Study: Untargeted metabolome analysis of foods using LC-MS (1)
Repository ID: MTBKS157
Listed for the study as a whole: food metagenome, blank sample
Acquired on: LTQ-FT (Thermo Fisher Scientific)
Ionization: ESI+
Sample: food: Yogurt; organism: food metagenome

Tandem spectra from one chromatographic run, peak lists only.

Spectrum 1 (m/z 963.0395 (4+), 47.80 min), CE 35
[
[792.361, 6]
[900.204, 6]
[919.288, 9]
[933.822, 15]
[984.906, 3]
[1036.776, 7]
[1137.170, 14]
[1151.764, 4]
[1207.119, 12]
[1925.376, 11]
[1959.013, 13]
[1975.048, 5]
[1977.076, 4]
[1990.448, 3]
[1996.495, 5]
[1998.469, 6]
[1999.073, 100]
]

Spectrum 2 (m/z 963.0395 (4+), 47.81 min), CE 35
[
[862.744, 10]
[898.687, 13]
[900.512, 39]
[905.709, 18]
[919.507, 38]
[934.035, 99]
[984.945, 22]
[1036.932, 51]
[1094.795, 12]
[1137.360, 73]
[1151.731, 18]
[1195.208, 10]
[1207.440, 100]
[1293.399, 11]
[1350.059, 9]
[1378.628, 21]
[1923.113, 10]
[1963.371, 11]
[1965.162, 22]
[1977.721, 14]
[1981.568, 8]
[1999.816, 34]
]

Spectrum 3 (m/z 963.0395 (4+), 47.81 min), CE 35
[
[900.535, 48]
[905.887, 15]
[919.578, 38]
[934.131, 88]
[984.891, 10]
[1037.077, 51]
[1094.684, 11]
[1137.530, 71]
[1151.754, 10]
[1195.427, 14]
[1207.582, 100]
[1378.443, 12]
[1892.826, 10]
[1934.944, 19]
[1943.957, 10]
[1958.870, 20]
[1965.723, 11]
[1966.512, 22]
[1980.935, 30]
[1982.100, 18]
[1991.280, 26]
[1993.161, 12]
]

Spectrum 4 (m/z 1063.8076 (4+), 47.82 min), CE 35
[
[1304.837, 30]
[1836.651, 8]
[1862.866, 11]
[1891.844, 16]
[1906.350, 8]
[1924.227, 5]
[1930.336, 4]
[1935.877, 17]
[1937.896, 6]
[1949.516, 39]
[1956.307, 5]
[1969.273, 15]
[1976.945, 5]
[1978.664, 12]
[1982.361, 39]
[1986.903, 14]
[1988.442, 26]
[1989.764, 38]
[1990.575, 10]
[1993.382, 7]
[1997.609, 100]
[1998.925, 29]
]

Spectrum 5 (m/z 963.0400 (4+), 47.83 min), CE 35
[
[862.785, 9]
[898.745, 8]
[900.273, 38]
[905.694, 20]
[919.344, 35]
[933.936, 86]
[984.753, 17]
[1036.807, 45]
[1094.710, 12]
[1137.181, 81]
[1151.852, 10]
[1195.307, 19]
[1207.225, 100]
[1293.401, 12]
[1349.772, 13]
[1378.525, 18]
[1951.481, 9]
[1964.353, 21]
[1981.636, 21]
[1988.633, 8]
[1990.670, 8]
[1998.338, 17]
]

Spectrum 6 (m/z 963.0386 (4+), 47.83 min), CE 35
[
[862.530, 11]
[898.839, 9]
[900.223, 35]
[905.622, 12]
[919.333, 26]
[933.833, 46]
[984.664, 23]
[1036.690, 48]
[1137.081, 43]
[1151.761, 14]
[1195.183, 12]
[1207.048, 79]
[1293.198, 10]
[1349.857, 17]
[1378.290, 27]
[1644.926, 18]
[1889.499, 12]
[1954.883, 100]
[1971.338, 9]
[1985.613, 32]
[1993.375, 27]
[1994.031, 11]
]

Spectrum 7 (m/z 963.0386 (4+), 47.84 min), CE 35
[
[898.835, 9]
[900.229, 29]
[900.845, 20]
[905.820, 15]
[919.448, 46]
[934.008, 77]
[985.114, 16]
[1036.900, 39]
[1094.848, 9]
[1137.403, 65]
[1151.647, 12]
[1195.778, 18]
[1207.420, 100]
[1293.464, 11]
[1350.087, 17]
[1378.611, 18]
[1936.281, 16]
[1953.272, 27]
[1959.152, 10]
[1967.533, 9]
[1968.876, 17]
[1995.621, 20]
]

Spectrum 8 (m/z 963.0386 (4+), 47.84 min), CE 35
[
[862.784, 11]
[898.800, 9]
[900.595, 61]
[905.892, 28]
[919.608, 50]
[934.201, 96]
[984.978, 9]
[1037.031, 58]
[1094.756, 13]
[1137.558, 97]
[1151.802, 19]
[1195.615, 17]
[1207.076, 25]
[1207.686, 100]
[1350.067, 11]
[1378.569, 23]
[1866.670, 25]
[1935.672, 10]
[1986.788, 10]
[1987.663, 21]
[1993.882, 23]
[1999.220, 14]
]

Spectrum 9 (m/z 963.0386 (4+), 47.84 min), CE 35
[
[1855.518, 39]
[1895.192, 21]
[1902.359, 32]
[1904.272, 9]
[1936.938, 9]
[1942.905, 9]
[1946.884, 8]
[1949.298, 100]
[1961.042, 16]
[1965.721, 7]
[1969.607, 26]
[1970.622, 13]
[1978.207, 35]
[1979.704, 21]
[1982.863, 8]
[1984.105, 9]
[1991.077, 16]
[1993.149, 21]
[1994.603, 11]
[1996.511, 85]
[1998.275, 41]
[1999.745, 10]
]

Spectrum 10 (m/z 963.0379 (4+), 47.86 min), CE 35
[
[898.752, 11]
[900.209, 27]
[900.936, 20]
[905.806, 25]
[919.566, 51]
[934.164, 100]
[985.002, 16]
[1037.186, 63]
[1094.797, 12]
[1137.495, 97]
[1151.761, 14]
[1195.443, 16]
[1207.279, 68]
[1207.896, 53]
[1293.574, 12]
[1350.076, 8]
[1378.590, 13]
[1379.370, 8]
[1931.182, 33]
[1983.397, 10]
[1984.633, 17]
[1989.803, 17]
]

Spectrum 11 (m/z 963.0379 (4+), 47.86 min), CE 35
[
[1813.739, 26]
[1900.144, 8]
[1907.518, 17]
[1918.540, 7]
[1940.339, 13]
[1945.935, 10]
[1947.207, 11]
[1947.884, 12]
[1950.051, 7]
[1951.041, 13]
[1952.681, 31]
[1962.623, 11]
[1967.357, 11]
[1970.724, 28]
[1976.596, 10]
[1977.840, 35]
[1982.629, 9]
[1988.345, 8]
[1990.046, 100]
[1994.500, 16]
[1998.632, 11]
[1999.607, 47]
]

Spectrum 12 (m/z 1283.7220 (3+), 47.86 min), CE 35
[
[1066.892, 20]
[1130.998, 29]
[1151.818, 20]
[1195.539, 100]
[1207.656, 25]
[1245.112, 53]
[1350.317, 50]
[1378.594, 22]
[1460.957, 32]
[1462.135, 24]
[1476.718, 20]
[1554.718, 15]
[1705.386, 26]
[1706.016, 12]
[1776.381, 15]
[1918.655, 15]
[1958.178, 13]
[1970.261, 12]
[1975.019, 15]
[1987.505, 14]
[1993.678, 46]
[1994.718, 16]
]

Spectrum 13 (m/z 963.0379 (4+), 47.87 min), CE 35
[
[898.726, 9]
[900.741, 34]
[905.904, 24]
[919.574, 40]
[920.302, 10]
[934.253, 86]
[985.386, 9]
[1037.204, 57]
[1094.723, 13]
[1137.531, 72]
[1151.727, 9]
[1152.823, 11]
[1195.567, 10]
[1196.289, 8]
[1207.155, 12]
[1207.794, 100]
[1293.608, 9]
[1349.941, 9]
[1378.644, 9]
[1379.519, 9]
[1990.376, 8]
[1998.218, 14]
]

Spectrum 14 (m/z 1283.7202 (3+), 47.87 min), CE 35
[
[985.397, 21]
[1066.852, 23]
[1094.793, 18]
[1131.007, 37]
[1131.887, 12]
[1151.828, 35]
[1195.486, 100]
[1196.355, 31]
[1207.693, 51]
[1244.961, 42]
[1245.571, 38]
[1349.792, 20]
[1350.517, 53]
[1378.775, 25]
[1460.978, 44]
[1461.986, 26]
[1476.715, 25]
[1555.253, 25]
[1590.031, 14]
[1705.342, 27]
[1706.034, 14]
[1942.533, 13]
]

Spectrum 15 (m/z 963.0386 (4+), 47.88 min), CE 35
[
[1879.871, 16]
[1898.270, 28]
[1913.633, 23]
[1930.612, 48]
[1942.230, 10]
[1944.241, 10]
[1956.433, 15]
[1957.189, 11]
[1959.028, 10]
[1963.803, 81]
[1968.769, 21]
[1975.867, 20]
[1978.169, 10]
[1978.916, 37]
[1979.637, 56]
[1981.301, 18]
[1985.893, 44]
[1989.723, 18]
[1990.639, 26]
[1992.687, 24]
[1994.521, 15]
[1999.175, 100]
]

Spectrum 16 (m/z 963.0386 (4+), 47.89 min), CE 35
[
[900.708, 51]
[905.936, 22]
[919.650, 45]
[920.444, 8]
[927.197, 7]
[934.251, 100]
[985.027, 12]
[1037.125, 40]
[1037.756, 17]
[1094.661, 12]
[1095.819, 11]
[1137.684, 75]
[1151.821, 11]
[1152.920, 10]
[1195.596, 12]
[1207.290, 35]
[1207.936, 83]
[1350.619, 13]
[1378.694, 14]
[1862.506, 9]
[1918.591, 9]
[1998.499, 8]
]

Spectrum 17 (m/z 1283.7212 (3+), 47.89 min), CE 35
[
[928.660, 11]
[1066.947, 14]
[1130.930, 22]
[1151.748, 27]
[1152.895, 11]
[1195.418, 100]
[1196.253, 22]
[1207.456, 43]
[1245.088, 55]
[1264.878, 11]
[1350.072, 54]
[1350.827, 13]
[1378.663, 23]
[1460.993, 43]
[1462.039, 24]
[1476.947, 15]
[1554.942, 14]
[1705.354, 36]
[1706.083, 12]
[1970.363, 13]
[1977.250, 25]
[1982.126, 15]
]

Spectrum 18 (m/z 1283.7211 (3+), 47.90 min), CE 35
[
[985.313, 19]
[1066.894, 18]
[1094.795, 13]
[1130.954, 29]
[1151.792, 29]
[1186.867, 11]
[1195.347, 100]
[1207.292, 36]
[1244.946, 48]
[1264.673, 11]
[1349.995, 52]
[1378.502, 32]
[1460.966, 52]
[1462.041, 17]
[1476.624, 18]
[1554.722, 24]
[1705.231, 49]
[1776.263, 17]
[1881.130, 10]
[1925.323, 11]
[1987.894, 10]
[1998.111, 14]
]

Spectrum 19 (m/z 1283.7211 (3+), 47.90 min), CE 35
[
[985.328, 24]
[1067.049, 29]
[1130.917, 42]
[1151.736, 32]
[1152.760, 18]
[1195.228, 55]
[1195.969, 98]
[1207.217, 37]
[1207.992, 22]
[1244.978, 51]
[1245.617, 34]
[1350.123, 75]
[1350.956, 29]
[1378.590, 22]
[1379.374, 21]
[1460.958, 43]
[1461.986, 29]
[1705.339, 32]
[1706.156, 30]
[1970.134, 100]
[1994.038, 68]
[1995.235, 27]
]

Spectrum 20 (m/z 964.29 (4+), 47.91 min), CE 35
[
[731.323, 6]
[742.410, 7]
[898.687, 6]
[900.022, 10]
[900.762, 35]
[905.955, 14]
[919.140, 6]
[919.772, 29]
[934.259, 82]
[984.714, 7]
[985.349, 7]
[1037.396, 48]
[1094.775, 10]
[1095.846, 7]
[1137.588, 60]
[1151.776, 10]
[1152.860, 7]
[1195.500, 12]
[1196.284, 6]
[1207.728, 100]
[1350.237, 9]
[1379.071, 15]
]

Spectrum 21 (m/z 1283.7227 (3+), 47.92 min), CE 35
[
[985.379, 27]
[1066.895, 29]
[1130.915, 39]
[1151.705, 38]
[1152.792, 21]
[1186.596, 18]
[1195.301, 100]
[1195.940, 76]
[1207.438, 64]
[1244.583, 26]
[1245.200, 62]
[1349.961, 83]
[1350.851, 20]
[1378.567, 35]
[1460.908, 56]
[1461.958, 32]
[1476.638, 36]
[1554.399, 17]
[1555.149, 25]
[1705.368, 52]
[1924.921, 41]
[1961.777, 19]
]

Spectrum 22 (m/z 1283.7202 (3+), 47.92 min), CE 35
[
[985.270, 20]
[1066.869, 18]
[1094.837, 19]
[1130.914, 35]
[1131.679, 13]
[1151.768, 29]
[1152.810, 21]
[1195.204, 46]
[1195.889, 100]
[1207.402, 46]
[1208.109, 16]
[1245.130, 77]
[1350.055, 59]
[1350.903, 35]
[1378.578, 33]
[1379.428, 17]
[1460.997, 46]
[1462.015, 27]
[1476.631, 17]
[1554.715, 22]
[1555.585, 16]
[1705.781, 57]
]

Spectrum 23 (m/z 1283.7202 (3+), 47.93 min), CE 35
[
[985.322, 19]
[1066.713, 21]
[1094.770, 11]
[1130.729, 18]
[1151.795, 26]
[1195.363, 100]
[1207.265, 45]
[1244.894, 52]
[1264.774, 10]
[1349.816, 32]
[1350.446, 21]
[1378.519, 26]
[1460.922, 46]
[1461.996, 19]
[1476.589, 21]
[1554.676, 24]
[1583.180, 11]
[1589.983, 13]
[1705.268, 39]
[1949.069, 12]
[1955.361, 12]
[1995.037, 11]
]

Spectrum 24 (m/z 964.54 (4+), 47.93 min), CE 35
[
[863.247, 8]
[901.085, 33]
[906.216, 16]
[919.465, 9]
[920.119, 33]
[934.576, 79]
[985.300, 14]
[1037.515, 45]
[1094.781, 5]
[1095.954, 9]
[1137.978, 78]
[1151.860, 6]
[1152.867, 6]
[1196.302, 13]
[1208.055, 100]
[1245.637, 8]
[1350.990, 8]
[1379.031, 11]
[1379.886, 7]
[1868.275, 8]
[1969.893, 8]
[1994.236, 7]
]

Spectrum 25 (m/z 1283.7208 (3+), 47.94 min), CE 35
[
[985.298, 12]
[1066.847, 23]
[1094.804, 12]
[1130.604, 16]
[1131.257, 11]
[1151.786, 27]
[1186.722, 11]
[1195.383, 100]
[1207.319, 39]
[1244.968, 52]
[1349.996, 55]
[1378.477, 29]
[1460.979, 41]
[1462.035, 13]
[1476.257, 16]
[1554.472, 10]
[1555.092, 10]
[1589.941, 11]
[1705.281, 33]
[1776.522, 13]
[1881.233, 10]
[1961.659, 10]
]

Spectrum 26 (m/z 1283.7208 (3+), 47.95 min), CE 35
[
[985.371, 24]
[1066.872, 21]
[1131.279, 43]
[1151.743, 26]
[1152.809, 22]
[1195.568, 100]
[1196.277, 83]
[1207.757, 60]
[1245.197, 36]
[1245.859, 33]
[1350.069, 33]
[1350.836, 45]
[1379.112, 26]
[1460.863, 39]
[1461.924, 40]
[1463.115, 21]
[1705.500, 33]
[1706.214, 31]
[1944.245, 42]
[1952.720, 22]
[1989.596, 24]
[1998.398, 41]
]

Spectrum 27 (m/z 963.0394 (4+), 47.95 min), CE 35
[
[797.921, 9]
[900.875, 43]
[906.277, 19]
[919.749, 16]
[920.383, 31]
[934.584, 91]
[985.704, 8]
[1037.551, 46]
[1094.863, 11]
[1138.014, 56]
[1151.705, 7]
[1152.694, 8]
[1196.066, 15]
[1208.090, 100]
[1209.072, 8]
[1350.862, 16]
[1379.196, 9]
[1380.081, 9]
[1967.487, 8]
[1977.563, 8]
[1994.209, 11]
[1995.708, 44]
]

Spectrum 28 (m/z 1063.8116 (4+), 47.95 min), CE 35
[
[1304.792, 100]
[1833.363, 38]
[1912.315, 34]
[1935.739, 18]
[1938.350, 24]
[1947.935, 52]
[1950.127, 33]
[1953.443, 25]
[1963.565, 17]
[1966.318, 35]
[1967.994, 21]
[1968.657, 18]
[1974.513, 25]
[1981.349, 39]
[1983.374, 21]
[1984.239, 30]
[1985.240, 36]
[1988.537, 49]
[1989.779, 19]
[1992.433, 15]
[1997.876, 15]
[1999.689, 22]
]

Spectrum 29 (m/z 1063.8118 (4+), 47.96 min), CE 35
[
[1212.465, 3]
[1256.135, 7]
[1305.036, 100]
[1337.503, 4]
[1986.757, 13]
[1990.282, 3]
]

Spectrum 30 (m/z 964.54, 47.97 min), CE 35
[
[548.333, 3]
[731.280, 3]
[732.367, 4]
[742.389, 6]
[743.357, 4]
[797.612, 5]
[798.346, 10]
[863.152, 7]
[867.649, 5]
[877.888, 6]
[898.660, 5]
[899.916, 4]
[901.020, 48]
[901.702, 7]
[906.420, 16]
[910.723, 7]
[919.992, 32]
[921.027, 6]
[927.691, 4]
[934.708, 100]
[935.854, 3]
]

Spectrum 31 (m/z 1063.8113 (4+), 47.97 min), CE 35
[
[1256.024, 8]
[1305.103, 100]
[1976.050, 4]
[1981.431, 5]
[1990.252, 3]
[1994.744, 4]
]

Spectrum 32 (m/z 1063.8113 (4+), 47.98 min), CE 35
[
[1887.229, 17]
[1906.017, 9]
[1923.887, 6]
[1933.540, 8]
[1939.339, 6]
[1952.011, 4]
[1958.972, 5]
[1960.664, 3]
[1969.386, 3]
[1978.003, 7]
[1978.834, 7]
[1980.255, 6]
[1982.212, 6]
[1984.346, 4]
[1989.166, 100]
[1989.937, 4]
[1996.858, 6]
]

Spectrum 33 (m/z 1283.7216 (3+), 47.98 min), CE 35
[
[985.550, 18]
[1067.218, 25]
[1131.017, 31]
[1131.856, 17]
[1151.765, 22]
[1152.821, 17]
[1195.582, 100]
[1196.343, 56]
[1207.560, 43]
[1208.355, 15]
[1245.185, 53]
[1245.803, 30]
[1350.155, 44]
[1350.998, 35]
[1378.642, 18]
[1379.478, 16]
[1460.956, 36]
[1461.943, 32]
[1463.038, 16]
[1705.608, 31]
[1706.238, 21]
[1989.788, 17]
]

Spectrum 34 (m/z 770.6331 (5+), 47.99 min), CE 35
[
[905.493, 12]
[1858.804, 10]
[1859.453, 15]
[1905.262, 34]
[1927.509, 10]
[1937.781, 18]
[1940.730, 80]
[1942.760, 26]
[1951.554, 13]
[1962.929, 31]
[1966.063, 100]
[1969.412, 24]
[1971.285, 12]
[1973.198, 11]
[1974.807, 11]
[1976.989, 19]
[1980.575, 13]
[1988.775, 91]
[1989.454, 24]
[1991.521, 14]
[1996.839, 58]
[1998.822, 11]
]

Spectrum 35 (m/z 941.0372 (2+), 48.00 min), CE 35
[
[730.418, 14]
[731.307, 18]
[742.415, 5]
[787.385, 7]
[795.650, 9]
[817.333, 10]
[826.211, 56]
[868.597, 8]
[873.856, 7]
[882.776, 100]
[898.691, 11]
[983.573, 5]
[1094.746, 12]
[1139.668, 10]
[1151.806, 34]
[1152.814, 12]
[1264.828, 10]
[1265.835, 6]
[1440.870, 22]
[1441.912, 13]
[1461.010, 13]
[1461.967, 9]
]

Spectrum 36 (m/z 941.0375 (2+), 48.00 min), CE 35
[
[421.205, 5]
[441.382, 6]
[728.014, 4]
[730.567, 29]
[787.424, 11]
[795.478, 7]
[812.030, 6]
[826.029, 62]
[868.490, 11]
[873.723, 9]
[882.607, 100]
[898.734, 18]
[923.709, 5]
[983.622, 13]
[1094.735, 21]
[1139.659, 12]
[1151.783, 50]
[1196.655, 5]
[1264.870, 16]
[1440.832, 36]
[1460.992, 25]
[1590.008, 4]
]

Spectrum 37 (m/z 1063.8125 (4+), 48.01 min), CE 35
[
[1693.636, 18]
[1845.245, 18]
[1917.119, 43]
[1929.135, 23]
[1931.185, 16]
[1934.158, 16]
[1935.679, 22]
[1939.938, 17]
[1951.241, 35]
[1952.742, 72]
[1960.408, 21]
[1967.831, 19]
[1969.025, 38]
[1969.884, 32]
[1971.742, 64]
[1974.452, 16]
[1977.685, 52]
[1990.779, 14]
[1992.148, 14]
[1994.325, 100]
[1997.374, 20]
[1999.795, 42]
]

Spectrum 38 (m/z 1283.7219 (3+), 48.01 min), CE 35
[
[1067.232, 32]
[1131.120, 41]
[1151.714, 24]
[1152.776, 22]
[1195.614, 100]
[1196.370, 54]
[1207.479, 23]
[1208.305, 24]
[1245.437, 76]
[1350.066, 33]
[1350.930, 36]
[1378.611, 21]
[1460.977, 37]
[1461.920, 36]
[1462.958, 19]
[1477.520, 18]
[1555.052, 19]
[1705.704, 48]
[1706.491, 20]
[1989.155, 38]
[1997.684, 19]
[1999.690, 21]
]

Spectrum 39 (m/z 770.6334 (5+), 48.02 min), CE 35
[
[1877.456, 9]
[1885.590, 20]
[1891.226, 11]
[1920.713, 16]
[1921.638, 100]
[1930.694, 82]
[1933.110, 9]
[1943.090, 39]
[1951.290, 9]
[1952.677, 9]
[1960.780, 11]
[1964.824, 13]
[1966.242, 8]
[1968.119, 12]
[1974.969, 13]
[1977.031, 9]
[1982.113, 40]
[1983.494, 13]
[1991.946, 20]
[1994.718, 12]
[1996.191, 19]
[1997.211, 14]
]

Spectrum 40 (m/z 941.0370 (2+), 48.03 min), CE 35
[
[441.397, 7]
[730.383, 13]
[731.286, 17]
[742.395, 7]
[787.350, 9]
[795.494, 6]
[817.377, 6]
[826.290, 54]
[868.664, 8]
[874.084, 7]
[882.789, 100]
[898.654, 10]
[983.529, 8]
[1094.716, 14]
[1139.680, 9]
[1151.775, 30]
[1152.875, 14]
[1264.811, 10]
[1440.857, 24]
[1441.882, 14]
[1460.927, 15]
[1461.956, 9]
]

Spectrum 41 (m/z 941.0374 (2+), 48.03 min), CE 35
[
[421.287, 6]
[441.349, 6]
[730.491, 19]
[731.099, 10]
[742.561, 6]
[787.373, 10]
[795.559, 8]
[812.079, 5]
[825.986, 62]
[826.652, 5]
[868.549, 10]
[873.826, 8]
[882.584, 100]
[898.693, 14]
[923.554, 5]
[983.451, 11]
[1094.753, 21]
[1139.708, 13]
[1151.781, 48]
[1264.776, 19]
[1440.816, 38]
[1460.941, 24]
]

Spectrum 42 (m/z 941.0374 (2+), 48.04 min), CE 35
[
[730.598, 22]
[731.550, 14]
[787.442, 9]
[795.905, 11]
[826.236, 65]
[827.130, 14]
[874.020, 8]
[882.863, 100]
[883.669, 20]
[898.716, 10]
[983.677, 7]
[1094.787, 13]
[1095.782, 8]
[1139.620, 7]
[1151.718, 30]
[1152.781, 17]
[1264.903, 12]
[1265.851, 6]
[1440.823, 20]
[1441.818, 19]
[1460.971, 12]
[1461.946, 12]
]

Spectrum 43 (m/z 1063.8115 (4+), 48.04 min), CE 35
[
[1806.119, 12]
[1880.750, 13]
[1882.391, 44]
[1908.286, 16]
[1908.912, 16]
[1919.007, 30]
[1920.457, 37]
[1940.198, 27]
[1948.458, 13]
[1956.060, 13]
[1961.698, 75]
[1966.237, 15]
[1967.218, 15]
[1970.442, 99]
[1973.432, 100]
[1974.453, 34]
[1977.856, 33]
[1979.734, 21]
[1989.107, 14]
[1989.802, 22]
[1992.880, 82]
[1995.060, 24]
]

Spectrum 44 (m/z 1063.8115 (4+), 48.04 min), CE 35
[
[1256.242, 9]
[1305.223, 100]
[1337.553, 3]
]

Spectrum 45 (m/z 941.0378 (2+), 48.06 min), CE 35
[
[441.288, 6]
[672.757, 5]
[730.542, 20]
[731.504, 14]
[787.450, 7]
[826.245, 61]
[873.961, 13]
[882.783, 100]
[898.689, 11]
[923.645, 5]
[983.482, 8]
[1094.727, 15]
[1095.755, 8]
[1139.657, 9]
[1151.795, 35]
[1152.822, 15]
[1264.866, 10]
[1265.936, 5]
[1440.776, 24]
[1441.839, 17]
[1460.968, 15]
[1461.961, 10]
]

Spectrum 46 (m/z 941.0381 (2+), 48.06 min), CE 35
[
[421.275, 5]
[441.404, 6]
[672.456, 5]
[730.411, 13]
[731.023, 14]
[737.178, 5]
[742.416, 6]
[787.576, 9]
[795.602, 8]
[826.013, 65]
[868.405, 6]
[873.820, 15]
[882.603, 100]
[898.759, 14]
[923.478, 5]
[983.482, 9]
[1094.832, 22]
[1139.692, 13]
[1151.749, 41]
[1264.831, 14]
[1440.811, 41]
[1460.919, 26]
]

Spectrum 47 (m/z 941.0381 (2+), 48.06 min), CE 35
[
[730.375, 24]
[731.063, 18]
[731.735, 16]
[787.482, 13]
[795.730, 14]
[826.276, 96]
[827.141, 12]
[882.545, 69]
[883.307, 100]
[898.600, 19]
[983.515, 12]
[1094.788, 18]
[1095.866, 12]
[1139.686, 18]
[1151.802, 52]
[1152.800, 34]
[1264.761, 14]
[1265.894, 13]
[1440.850, 34]
[1441.839, 30]
[1460.920, 22]
[1462.029, 17]
]

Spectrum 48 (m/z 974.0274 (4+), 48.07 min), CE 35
[
[794.706, 20]
[840.582, 15]
[841.576, 4]
[887.005, 12]
[919.756, 8]
[926.308, 12]
[941.547, 15]
[1018.811, 100]
[1188.404, 5]
[1191.625, 6]
[1198.542, 5]
[1226.233, 6]
[1512.870, 4]
[1865.527, 4]
[1933.027, 5]
[1956.407, 7]
[1957.081, 5]
[1971.768, 7]
[1973.482, 8]
[1976.600, 10]
[1996.739, 12]
[1999.269, 9]
]

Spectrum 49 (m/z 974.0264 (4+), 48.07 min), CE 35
[
[794.829, 15]
[840.548, 18]
[841.503, 5]
[887.001, 20]
[891.265, 4]
[919.750, 18]
[926.198, 8]
[936.982, 6]
[941.549, 15]
[1018.853, 100]
[1126.263, 4]
[1188.303, 10]
[1215.481, 3]
[1226.066, 4]
[1993.817, 4]
[1997.984, 5]
[1999.259, 5]
]

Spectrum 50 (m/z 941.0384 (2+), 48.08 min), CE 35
[
[730.624, 23]
[731.624, 16]
[787.385, 8]
[795.710, 10]
[826.278, 53]
[827.113, 11]
[868.805, 8]
[873.900, 8]
[882.845, 100]
[883.625, 15]
[898.699, 10]
[983.428, 6]
[1094.760, 13]
[1095.840, 8]
[1139.709, 7]
[1151.787, 29]
[1152.771, 23]
[1264.840, 10]
[1440.842, 24]
[1441.813, 14]
[1460.943, 14]
[1462.021, 8]
]

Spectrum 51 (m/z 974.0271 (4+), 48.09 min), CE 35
[
[794.578, 15]
[840.573, 18]
[886.906, 18]
[891.406, 9]
[894.104, 5]
[919.780, 23]
[926.298, 8]
[941.605, 14]
[1018.876, 100]
[1126.248, 5]
[1188.284, 14]
[1191.419, 4]
[1215.347, 5]
[1225.925, 5]
[1914.861, 7]
[1917.384, 3]
[1933.614, 12]
[1935.532, 5]
[1964.201, 7]
[1971.905, 4]
[1979.693, 6]
[1995.672, 11]
]

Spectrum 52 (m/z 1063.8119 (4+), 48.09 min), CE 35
[
[1212.499, 3]
[1256.166, 11]
[1305.221, 100]
]

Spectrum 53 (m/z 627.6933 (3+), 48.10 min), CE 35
[
[551.123, 10]
[579.527, 3]
[588.816, 88]
[721.095, 17]
[826.173, 86]
[827.385, 3]
[882.720, 100]
]

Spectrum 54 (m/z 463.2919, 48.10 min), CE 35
[
[218.994, 21]
[245.223, 33]
[287.086, 18]
[332.137, 100]
[417.276, 4]
[445.268, 29]
]

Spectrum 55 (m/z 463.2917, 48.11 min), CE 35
[
[219.093, 20]
[245.191, 31]
[287.125, 17]
[332.060, 100]
[417.135, 4]
[445.242, 30]
]

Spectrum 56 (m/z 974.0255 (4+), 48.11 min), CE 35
[
[794.684, 21]
[840.577, 19]
[886.943, 14]
[891.295, 7]
[894.274, 3]
[919.749, 24]
[926.142, 4]
[937.021, 3]
[941.512, 13]
[1018.795, 100]
[1019.515, 3]
[1126.336, 5]
[1188.332, 9]
[1191.605, 4]
[1512.827, 4]
[1940.338, 13]
[1952.830, 5]
[1981.202, 13]
[1984.726, 51]
[1988.397, 10]
[1991.723, 12]
[1999.391, 5]
]

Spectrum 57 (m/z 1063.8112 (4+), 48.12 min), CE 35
[
[1256.209, 7]
[1305.189, 100]
]

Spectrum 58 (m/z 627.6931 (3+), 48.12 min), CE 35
[
[551.093, 11]
[579.428, 4]
[588.832, 100]
[721.073, 15]
[826.174, 98]
[882.745, 100]
]

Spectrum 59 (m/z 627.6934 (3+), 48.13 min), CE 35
[
[550.908, 8]
[579.245, 4]
[588.666, 86]
[720.945, 15]
[826.025, 100]
[827.564, 3]
[882.560, 94]
]

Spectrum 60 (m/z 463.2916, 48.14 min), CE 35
[
[219.052, 21]
[245.152, 33]
[287.132, 17]
[332.074, 100]
[417.325, 5]
[445.161, 30]
]
